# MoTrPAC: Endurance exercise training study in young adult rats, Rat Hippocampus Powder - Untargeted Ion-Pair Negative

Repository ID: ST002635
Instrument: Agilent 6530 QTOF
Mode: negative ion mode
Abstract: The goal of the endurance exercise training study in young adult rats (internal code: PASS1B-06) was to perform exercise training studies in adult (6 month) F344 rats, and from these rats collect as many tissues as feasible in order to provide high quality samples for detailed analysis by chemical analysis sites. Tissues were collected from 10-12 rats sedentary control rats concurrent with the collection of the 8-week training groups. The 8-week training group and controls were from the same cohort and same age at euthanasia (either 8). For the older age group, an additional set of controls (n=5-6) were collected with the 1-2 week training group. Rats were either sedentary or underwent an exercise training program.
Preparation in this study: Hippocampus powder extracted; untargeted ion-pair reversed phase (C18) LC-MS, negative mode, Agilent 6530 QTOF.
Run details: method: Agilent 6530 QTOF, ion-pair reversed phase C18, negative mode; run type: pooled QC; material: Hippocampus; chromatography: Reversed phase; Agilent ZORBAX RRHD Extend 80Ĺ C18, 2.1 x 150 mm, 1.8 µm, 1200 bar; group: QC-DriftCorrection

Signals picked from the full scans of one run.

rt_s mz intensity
833 468.286 1.1e3
834 769.034 1.5e3
834 708.060 1.5e3
834 637.014 1.3e3
834 822.071 1.2e3
834 874.073 1.2e3
834 828.061 1.1e3
835 367.213 4.9e3
835 824.063 1.6e3
835 866.064 1.3e3
835 655.016 1.1e3
836 916.060 1.3e3
836 1039.028 1.2e3
836 982.014 1.2e3
836 469.275 1.1e3
837 733.024 1.5e3
837 753.049 1.3e3
838 1185.045 1.3e3
839 411.250 3.0e3
839 1063.055 1.2e3
839 829.042 1.1e3
839 872.069 1.1e3
839 699.032 1.1e3
840 1166.695 3.5e3
840 473.220 2.7e3
840 1093.063 1.2e3
841 401.337 1.3e3
841 1043.047 1.3e3
841 862.061 1.2e3
841 1177.078 1.1e3
842 112.986 1.4e3
842 1035.048 1.3e3
843 1038.029 2.1e3
843 1193.057 1.9e3
843 1055.045 1.6e3
843 816.042 1.3e3
843 1053.052 1.2e3
843 993.041 1.2e3
844 391.289 2.6e3
844 1123.014 2.1e3
844 1103.051 1.6e3
844 468.283 1.6e3
844 1121.056 1.5e3
844 1005.037 1.4e3
844 1127.044 1.4e3
844 985.022 1.3e3
845 996.740 4.2e3
845 973.025 1.5e3
845 1131.045 1.4e3
845 1033.062 1.1e3
846 953.043 2.1e3
846 1075.051 1.7e3
846 1184.073 1.6e3
846 1041.042 1.4e3
846 1007.037 1.3e3
846 1018.058 1.2e3
846 997.047 1.1e3
847 1141.052 2.0e3
847 1097.054 1.9e3
847 1147.043 1.8e3
847 1191.056 1.8e3
847 971.037 1.7e3
847 1195.062 1.7e3
847 1101.048 1.6e3
847 1111.046 1.6e3
847 1177.061 1.5e3
847 1146.070 1.5e3
847 1061.056 1.3e3
847 390.311 1.2e3
848 1159.050 2.4e3
848 1165.059 2.0e3
848 1133.051 1.9e3
848 1149.057 1.8e3
848 1089.051 1.7e3
848 941.046 1.3e3
848 1011.046 1.3e3
848 1051.055 1.2e3
848 1162.060 1.2e3
848 1088.074 1.2e3
848 1001.027 1.1e3
849 1081.718 3.7e3
849 1135.053 2.0e3
849 1187.058 2.0e3
849 1097.026 1.9e3
849 1189.055 1.8e3
849 1171.054 1.7e3
849 1117.045 1.7e3
849 1031.046 1.5e3
849 1057.048 1.5e3
849 1115.048 1.5e3
849 1087.050 1.4e3
849 973.045 1.3e3
849 994.060 1.2e3
849 995.027 1.2e3
849 1013.036 1.2e3
849 485.277 1.1e3
849 918.059 1.1e3
849 1106.067 1.1e3
850 911.763 4.3e3
850 1181.048 1.8e3
850 1174.069 1.7e3
850 1109.044 1.7e3
850 1157.060 1.7e3
850 1073.044 1.7e3
850 1113.057 1.7e3
850 1137.051 1.6e3
850 1030.057 1.3e3
850 1025.035 1.2e3
850 1027.038 1.2e3
851 826.786 4.2e3
851 571.854 3.1e3
851 1099.049 2.3e3
851 1177.052 2.1e3
851 1151.054 2.1e3
851 1163.061 2.0e3
851 1129.048 1.9e3
851 1175.057 1.8e3
851 1095.047 1.7e3
851 1113.042 1.7e3
851 1107.050 1.7e3
851 1105.041 1.7e3
851 1102.065 1.6e3
851 1067.040 1.6e3
851 1059.043 1.6e3
851 1049.043 1.6e3
851 1081.034 1.6e3
851 1122.047 1.5e3
851 1033.044 1.5e3
851 1078.060 1.3e3
851 387.026 1.3e3
851 997.034 1.2e3
851 952.049 1.2e3
851 999.036 1.1e3
851 143.992 1.1e3
852 1119.019 1.7e3
852 1090.052 1.5e3
853 472.260 2.1e3
853 1075.040 1.8e3
853 1083.047 1.7e3
853 1085.051 1.7e3
853 1039.040 1.6e3
853 1143.052 1.5e3
853 1096.042 1.5e3
853 1043.035 1.4e3
853 1069.042 1.4e3
853 1017.034 1.3e3
853 979.011 1.2e3
854 467.286 3.3e3
854 1125.050 1.9e3
854 1148.036 1.9e3
854 1079.045 1.9e3
854 1155.049 1.8e3
854 1071.044 1.8e3
854 1108.063 1.8e3
854 1169.055 1.7e3
854 1153.058 1.7e3
854 1093.045 1.5e3
854 1140.033 1.5e3
854 1015.034 1.5e3
854 1008.045 1.5e3
854 1188.063 1.4e3
854 1118.065 1.3e3
854 481.300 1.1e3
855 953.011 2.1e3
855 1023.013 1.7e3
855 1060.023 1.5e3
855 989.012 1.1e3
856 1138.028 2.0e3
856 1061.017 1.9e3
856 1110.024 1.7e3
856 1082.025 1.6e3
856 1069.014 1.5e3
856 1055.016 1.5e3
856 1045.006 1.4e3
856 992.023 1.2e3
856 977.004 1.1e3
857 1144.061 2.1e3
857 544.281 2.0e3
857 1197.056 1.9e3
857 1157.045 1.9e3
857 1054.052 1.8e3
857 1052.037 1.7e3
857 1091.047 1.7e3
857 1190.075 1.6e3
857 1076.056 1.5e3
857 1084.057 1.5e3
857 1086.055 1.5e3
857 1082.050 1.5e3
857 1114.064 1.4e3
857 1046.049 1.4e3
857 1032.046 1.4e3
857 989.032 1.4e3
857 1068.055 1.4e3
857 998.043 1.3e3
857 965.034 1.2e3
857 947.015 1.2e3
857 943.028 1.2e3
857 1012.059 1.2e3
858 572.311 3.0e3
858 389.308 2.7e3
